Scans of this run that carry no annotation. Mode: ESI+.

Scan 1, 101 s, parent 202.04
56.9664 37
57.0714 3
70.0669 15
75.0276 12
80.0513 14
84.0826 4
84.9614 100
85.0152 81
86.0981 14
101.9517 26
103.0259 30
108.0462 49
115.0083 8
129.0414 25
131.0401 7
131.0570 17
133.0192 7
156.0829 3
157.0729 7
161.0141 21
175.0347 3
175.0836 51

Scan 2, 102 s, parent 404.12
56.9664 7
84.9615 59
130.9346 4
149.0464 12
150.0479 2
151.0263 7
158.9298 75
176.9399 7
186.9249 31
204.9356 6
214.9200 100
215.9237 3
232.9305 25
279.0584 2
344.8782 19
361.2437 2
362.8895 6

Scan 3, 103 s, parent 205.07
56.9663 6
60.0823 15
64.9387 2
72.8749 2
85.0302 100
86.0336 5
100.9930 2
113.8705 3
116.0956 2
144.8660 2
145.0188 3
145.0518 4
149.0255 4
150.1485 3
175.7889 2
202.9416 2

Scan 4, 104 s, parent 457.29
50.0489 5
56.9663 7
70.0665 9
75.0275 10
84.9614 100
89.9764 11
131.1397 9
158.9297 88
176.8855 7
186.9253 34
214.9198 99
232.9312 15
244.3055 7
260.7879 7
455.5266 8

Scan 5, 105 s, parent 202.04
56.9664 35
69.0713 4
70.0666 14
75.0276 5
80.0510 13
84.9614 100
85.0152 59
86.0981 32
101.9518 23
103.0258 25
108.0462 57
116.0719 4
129.0412 23
131.0572 11
133.0188 3
139.0086 4
142.9784 4
157.0726 3
161.0140 26
175.0670 8
175.0839 37
179.0240 3

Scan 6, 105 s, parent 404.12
56.9663 10
84.9613 56
149.0465 32
150.0470 10
151.0260 12
151.0438 5
152.0266 2
158.9297 68
167.0575 2
169.0375 2
176.9406 3
186.9247 27
204.9364 6
214.9198 100
232.9303 22
344.8773 19
360.2426 8
361.2441 10
362.2410 3
362.8878 3
363.1131 2
372.0998 3

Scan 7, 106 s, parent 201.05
56.9662 33
57.0714 9
80.0511 33
81.0716 9
84.9614 100
88.0774 13
101.9515 39
102.0931 7
108.0462 86
121.9120 7
131.0579 7
138.9788 6
145.0370 9
146.8680 7
161.0143 12
164.9715 6
179.2162 8

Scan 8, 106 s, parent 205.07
60.0823 21
75.9060 3
85.0302 100
86.0335 5
89.9771 3
113.8765 5
137.1194 4
145.0195 4
145.0513 3
149.0261 6
181.8147 3

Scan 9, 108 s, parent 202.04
56.9665 29
70.0667 7
72.8813 3
75.0277 7
84.0826 3
84.9614 100
85.0152 49
86.0980 36
98.9771 5
101.9516 40
103.0259 17
108.0462 42
115.0086 5
123.8858 4
129.0414 17
131.0569 11
132.1045 4
133.0188 5
157.0725 5
161.0135 25
175.0347 5
175.0837 26

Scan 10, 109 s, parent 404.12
56.9664 19
84.9614 46
149.0467 56
150.0472 16
151.0259 19
151.0434 10
158.9297 53
167.0581 5
179.0039 3
186.9251 25
203.1698 3
204.9367 5
214.9200 100
232.9306 18
235.0684 5
279.0581 15
344.8792 17
360.2440 21
361.2426 18
362.2408 6
363.1143 5
372.1024 13

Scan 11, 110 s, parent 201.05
56.9664 41
57.0712 10
69.0714 4
74.0614 5
75.0275 11
80.0512 24
84.9614 100
88.0774 20
101.9516 44
102.0927 9
108.0462 90
112.9925 8
113.9655 11
115.0083 9
117.0407 4
119.9619 10
133.0190 11
137.9655 5
142.9776 9
145.0362 9
161.0140 36
175.0350 9

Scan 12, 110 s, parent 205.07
60.0823 16
72.0824 2
84.9613 3
85.0302 100
86.0334 6
145.0186 4
149.0257 13

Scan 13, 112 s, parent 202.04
56.9664 37
70.0667 17
75.0276 10
80.0513 7
84.9614 100
85.0152 35
86.0981 28
101.9515 51
103.0256 18
108.0462 36
113.9656 4
115.0086 9
119.9622 9
129.0413 15
131.0571 10
133.0193 9
142.9785 10
160.9905 4
161.0140 30
175.0341 4
175.0681 5
175.0830 26

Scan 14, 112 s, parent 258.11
56.9664 13
60.0825 9
70.0667 4
84.9615 100
86.0983 16
98.9772 5
104.1089 88
114.9572 4
125.0018 18
131.0398 7
142.9524 3
160.9626 3
184.0759 7
188.9582 4
189.0829 6
198.9425 24
216.9532 23
217.0774 17
217.9550 3
234.9646 3
258.1129 14

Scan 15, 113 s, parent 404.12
56.9663 28
72.8825 7
84.0823 10
84.9614 29
98.9770 8
113.8777 10
131.0400 10
149.0470 100
150.0471 37
151.0262 58
151.0432 23
152.0262 9
158.9301 16
186.9247 11
214.9207 33
221.1659 7
232.9310 10
235.0682 11
360.2435 56
361.2451 57
362.2422 10
372.1006 11

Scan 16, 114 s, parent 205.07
56.9663 13
60.0822 12
85.0300 100
86.0335 8
89.9743 9
149.0255 23

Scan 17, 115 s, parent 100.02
55.0557 9
56.9664 100
72.8801 2
82.0155 12
83.0872 6

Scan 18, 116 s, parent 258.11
60.0822 4
86.0980 13
104.1087 100
105.1118 3
125.0016 12
184.0757 5
258.1127 20

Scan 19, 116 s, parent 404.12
56.9662 22
69.0351 7
93.9836 5
97.0302 7
98.9771 100
104.1084 18
134.0629 6
149.0467 98
150.0473 29
151.0260 61
151.0437 19
152.0263 12
161.0140 11
167.0573 13
169.0370 11
193.2310 5
221.0364 27
263.2661 6
360.2411 36
361.2440 41
362.2437 12
372.1007 10

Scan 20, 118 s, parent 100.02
55.0558 24
56.9664 100
58.0303 2
58.0665 4
59.0507 5
69.0351 31
71.0507 4
72.8803 2
79.0559 3
81.0714 7
82.0154 5
83.0508 9
83.0872 16
84.0461 2
93.0590 4

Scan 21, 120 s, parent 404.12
56.9663 9
69.0350 9
86.0980 15
97.0303 5
98.9771 100
104.1088 55
113.8783 5
131.0032 9
149.0468 68
150.0481 18
151.0259 27
151.0443 14
152.0259 9
161.0146 15
167.0573 7
169.0377 5
184.0762 5
221.0355 31
360.2435 16
361.2451 16
362.2386 6
372.0984 8

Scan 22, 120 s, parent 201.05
56.9662 22
57.0349 20
61.0299 5
69.0352 66
73.0298 7
83.0506 10
85.0300 21
87.0458 6
88.0773 4
97.0304 5
98.9771 100
99.0456 6
104.1087 17
108.0462 9
110.9773 18
113.8778 6
124.9929 5
147.0670 7
147.0948 4
158.9986 9
161.0146 6
184.0661 17

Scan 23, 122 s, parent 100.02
53.0400 5
55.0557 32
56.9664 100
59.0506 7
69.0351 73
70.0384 7
71.0509 9
72.8790 6
72.8829 7
81.0716 11
83.0510 9
83.0873 11

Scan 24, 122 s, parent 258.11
60.0825 21
72.8789 2
86.0981 37
98.9859 4
104.1088 100
113.8768 4
125.0017 36
133.0126 2
184.0760 10
258.1139 4

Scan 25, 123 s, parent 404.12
69.0350 12
70.0668 8
85.0300 9
86.0981 10
97.0300 12
98.9770 59
104.1088 92
109.0298 8
128.9652 8
132.9607 12
149.0468 100
150.0468 23
151.0262 36
151.0437 8
152.0261 9
161.0143 9
167.0577 9
170.9760 9
221.0355 10
222.0225 26
360.2409 14
361.2440 35

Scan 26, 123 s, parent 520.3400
54.0219 4
60.0458 5
61.0299 4
69.0350 24
73.0482 20
81.0351 5
84.0462 6
85.0300 30
86.0980 7
97.0301 12
98.9772 36
104.1086 24
112.9008 5
131.0034 7
149.0465 7
177.0435 8
184.0669 6
206.0478 100
238.2194 5
282.3263 6
383.8112 6

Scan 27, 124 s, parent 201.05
56.9662 25
57.0350 12
57.0716 7
61.0299 5
66.0768 5
69.0352 100
71.0508 7
83.0509 13
85.0300 12
88.0775 6
98.9772 56
104.1089 61
108.0465 10
111.0463 6
113.8796 7
129.0561 8
147.0674 10
158.9993 5
161.0155 6
167.9553 6
184.0658 49
189.9402 6

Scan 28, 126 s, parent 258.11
60.0825 9
86.0982 13
104.1088 100
125.0016 16
184.0761 6
258.1127 22

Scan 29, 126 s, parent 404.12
69.0350 11
97.0302 25
98.9768 29
104.1087 62
114.9495 37
132.9597 55
145.0092 10
149.0468 100
150.0473 38
151.0259 51
151.0439 10
152.0254 11
170.9762 28
206.9981 30
222.0217 10
225.0083 26
267.0198 23
360.2419 10
361.2459 32
362.2399 11
385.0470 45
385.0987 9

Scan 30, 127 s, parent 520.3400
69.0350 13
73.0484 30
75.0277 10
85.0300 31
86.0981 8
91.9564 6
97.0303 7
98.9772 27
104.1088 42
149.0464 22
167.0574 7
191.0256 9
206.0480 100
217.9563 7
281.0537 13
335.0198 8
392.0782 8
433.1221 8

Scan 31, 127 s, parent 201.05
56.9662 8
57.0348 9
57.0716 6
61.0300 9
67.0557 6
69.0351 88
70.0388 6
73.0301 6
81.0350 11
85.0300 24
88.0777 7
98.9772 43
102.0933 8
104.1088 100
108.0462 24
110.9768 8
158.9984 9
184.0659 86

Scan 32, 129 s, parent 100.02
53.0400 6
55.0558 42
56.9664 58
59.0507 7
69.0351 100
70.0386 10
71.0510 6
72.8804 5
81.0715 8
83.0510 10
83.0871 38
89.9776 6

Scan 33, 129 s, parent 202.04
56.9663 10
61.0298 11
69.0349 16
81.0724 13
98.9768 23
104.1090 100
175.0349 42
184.0661 51

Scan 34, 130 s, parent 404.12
97.0304 9
98.9771 21
104.1090 29
114.9494 39
128.9653 8
132.9601 75
149.0468 100
150.0473 31
151.0262 40
151.0440 22
167.0581 12
170.9758 50
184.0664 11
206.9970 53
225.0081 56
267.0199 31
360.2426 35
361.2424 37
362.2419 24
372.1024 20
385.0462 53
386.0503 8

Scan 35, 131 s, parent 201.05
56.9661 7
57.0349 14
57.0717 8
61.0298 9
69.0352 100
71.0508 10
83.0510 13
85.0302 14
87.0460 9
88.0778 10
98.9770 55
99.0456 12
104.1087 62
108.0464 14
110.9768 9
142.0540 8
147.0661 11
175.0348 12
184.0663 58

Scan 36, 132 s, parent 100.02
53.0399 6
55.0557 37
56.9663 49
59.0507 8
68.0697 6
69.0352 100
70.9567 6
71.0508 14
72.8803 8
81.0716 14
83.0873 29
89.9750 7
90.9660 7

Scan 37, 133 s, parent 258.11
60.0823 11
86.0981 20
89.9687 3
104.1088 100
113.8720 3
125.0015 23
258.1130 22

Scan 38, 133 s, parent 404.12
69.0351 8
98.9773 20
104.1089 23
114.9495 39
128.9655 12
132.9600 58
149.0468 100
150.0464 37
151.0265 36
151.0442 28
167.0582 20
169.0372 10
170.9759 44
206.9976 46
225.0083 53
226.0113 9
267.0182 42
360.2423 11
361.2426 34
362.2433 8
372.1025 24
385.0474 30

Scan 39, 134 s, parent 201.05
56.9662 8
57.0349 13
61.0298 5
69.0352 100
73.0300 6
81.0351 9
85.0300 11
98.9771 43
99.0456 8
104.1086 38
108.0460 31
111.0457 8
114.9502 7
151.8253 6
183.8000 6
184.0662 30
193.7804 7

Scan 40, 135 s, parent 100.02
53.0401 9
55.0191 5
55.0558 73
56.9664 100
58.0300 8
58.0666 6
69.0351 78
70.0386 8
81.0714 10
83.0507 10
83.0873 46
89.9772 8
93.0589 6
98.1317 6

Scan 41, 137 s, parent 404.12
97.0300 8
114.9494 44
128.9652 9
132.9602 73
145.0094 16
149.0469 100
150.0463 30
151.0260 36
151.0437 13
152.0266 8
167.0577 16
170.9760 52
171.0257 17
206.9977 57
225.0078 60
267.0187 45
360.2406 43
361.2424 47
362.2420 19
372.1017 19
385.0475 57
386.0495 14

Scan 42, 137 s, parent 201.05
55.8969 6
56.9662 9
57.0351 8
69.0352 100
73.0303 9
74.0618 9
76.0296 7
81.0306 8
83.0510 17
85.0301 16
88.0775 20
89.9766 12
98.9771 48
102.0933 10
104.1088 44
108.0461 65
110.9772 10
114.9500 11
132.9598 16
159.9480 16
184.0660 41

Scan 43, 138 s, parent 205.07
57.0714 8
71.9246 6
85.0300 29
89.9770 8
99.8854 8
113.8745 10
121.0302 9
138.0569 9
143.0774 7
149.0256 54
205.0705 100

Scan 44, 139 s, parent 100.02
55.0559 81
56.9664 95
58.0303 10
59.0506 13
69.0352 100
70.0385 8
71.0508 16
77.9332 6
81.0716 16
83.0509 18
83.0871 79
89.9770 12

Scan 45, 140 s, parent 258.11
60.0822 5
86.0981 13
97.0569 2
104.1088 100
113.8779 3
125.0019 12
184.0762 4
185.2228 3
258.1122 27

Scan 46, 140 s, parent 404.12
85.0300 11
98.9773 12
104.1089 8
114.9498 46
128.9654 13
132.9602 86
149.0470 100
150.0474 29
151.0263 43
151.0439 8
167.0586 9
170.9758 49
206.9973 73
225.0086 79
267.0193 45
269.0203 9
344.1066 9
360.2438 34
361.2435 54
372.1036 32
385.0470 60
385.0975 12

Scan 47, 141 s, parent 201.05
56.9660 6
57.0350 10
61.0297 6
67.0560 7
69.0351 100
72.8821 9
81.0469 7
83.0507 15
85.0300 13
87.0460 7
88.0771 11
98.9772 29
102.0934 8
104.1085 33
108.0462 48
113.9654 8
114.9490 10
129.0562 8
137.9661 11
144.9160 7
147.0674 10
184.0662 33

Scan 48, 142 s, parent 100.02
55.0558 76
56.9664 100
59.0505 15
66.0951 8
69.0350 57
71.0506 12
81.0716 18
83.0510 17
83.0873 71

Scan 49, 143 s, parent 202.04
56.9663 38
67.0558 15
69.0352 58
70.0667 13
71.0507 12
72.9390 13
80.0510 30
81.0717 12
84.9612 14
98.9773 43
104.1088 48
108.0463 100
113.9657 12
114.9500 30
115.0412 16
116.9650 12
125.0257 10
132.9605 12
133.0516 10
137.9661 41
157.0518 11
184.0661 25

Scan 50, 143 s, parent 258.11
60.0824 9
86.0983 13
104.1089 100
125.0018 17
184.0757 7
258.1127 17

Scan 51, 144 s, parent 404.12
89.9753 4
98.9772 6
114.9494 25
132.9604 47
149.0468 100
150.0480 20
151.0261 25
151.0441 19
152.0259 5
167.0575 7
169.0374 7
170.9763 31
206.9970 37
225.0082 29
267.0194 23
317.9086 4
360.2419 47
361.2430 32
362.2431 22
372.1028 7
385.0478 38
387.0433 7

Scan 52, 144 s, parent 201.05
57.0350 17
57.0714 15
65.9171 12
67.0560 13
69.0352 100
81.0349 12
84.9613 15
85.0302 23
88.0774 29
97.0300 14
98.9771 31
99.0458 12
102.0930 20
104.1089 14
108.0464 81
113.8770 16
113.9652 16
137.9665 30
139.0887 12
155.9768 16
159.9486 16
184.0660 18

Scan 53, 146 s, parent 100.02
51.9787 10
55.0559 100
56.9663 70
59.0507 16
62.0447 10
69.0351 36
81.0715 49
83.0508 16
83.0873 77

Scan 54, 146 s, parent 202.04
55.0557 9
56.9663 26
67.0556 13
69.0351 30
69.0715 11
72.9387 11
80.0511 16
84.9614 15
85.0151 11
93.0592 11
96.9394 28
98.9773 38
104.1088 25
108.0463 100
114.9500 36
115.0410 16
116.9651 14
132.9602 16
133.0512 11
137.9665 33
155.9765 10
157.0518 16

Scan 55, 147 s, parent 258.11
60.0824 9
86.0982 13
104.1087 100
125.0017 21
184.0759 7
258.1129 18

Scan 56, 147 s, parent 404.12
97.0299 7
98.9773 6
113.8768 9
114.9496 13
132.9604 30
146.9759 7
149.0470 100
150.0470 14
151.0263 59
152.0268 9
167.0587 6
170.0373 7
170.9764 13
196.1648 6
206.9980 15
221.8897 6
225.0086 15
360.2412 28
361.2445 26
362.2409 8
372.1031 10
385.0486 9

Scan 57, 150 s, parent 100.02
53.0401 4
55.0192 4
55.0558 100
56.9664 64
58.0302 8
58.0665 8
59.0508 27
59.0618 7
60.9594 3
66.0300 3
69.0352 44
71.0506 21
79.0560 5
81.0350 4
81.0716 41
83.0144 4
83.0508 40
83.0873 65

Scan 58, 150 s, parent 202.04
55.0557 8
67.0557 10
68.9987 10
69.0352 13
80.0511 12
81.0716 9
83.0509 8
84.9614 10
96.9394 22
98.9771 11
98.9862 8
108.0462 100
114.9500 33
114.9580 25
115.0413 11
132.9603 9
133.0512 13
137.9659 47
140.9657 7
155.9765 10
157.0518 13
159.9481 11

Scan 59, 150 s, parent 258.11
60.0823 10
86.0982 22
104.1088 100
125.0017 18
170.0593 2
184.0758 4
258.1139 12

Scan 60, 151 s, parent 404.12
58.0686 3
89.0042 3
97.0302 8
113.8723 4
114.9499 3
132.9604 17
149.0469 100
150.0469 34
151.0260 43
151.0443 17
152.0264 5
167.0580 15
168.0583 4
169.0374 6
170.9768 5
206.9979 7
225.0081 6
329.0803 3
360.2424 16
361.2425 29
362.2388 7
372.1031 7

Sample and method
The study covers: Bacteria, Fungi
Instrument: Q Exactive Plus
Preparation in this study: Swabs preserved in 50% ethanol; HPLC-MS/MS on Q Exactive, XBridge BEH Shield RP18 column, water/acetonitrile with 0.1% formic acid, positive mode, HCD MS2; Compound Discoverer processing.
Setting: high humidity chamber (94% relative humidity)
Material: building material coupon swab
Data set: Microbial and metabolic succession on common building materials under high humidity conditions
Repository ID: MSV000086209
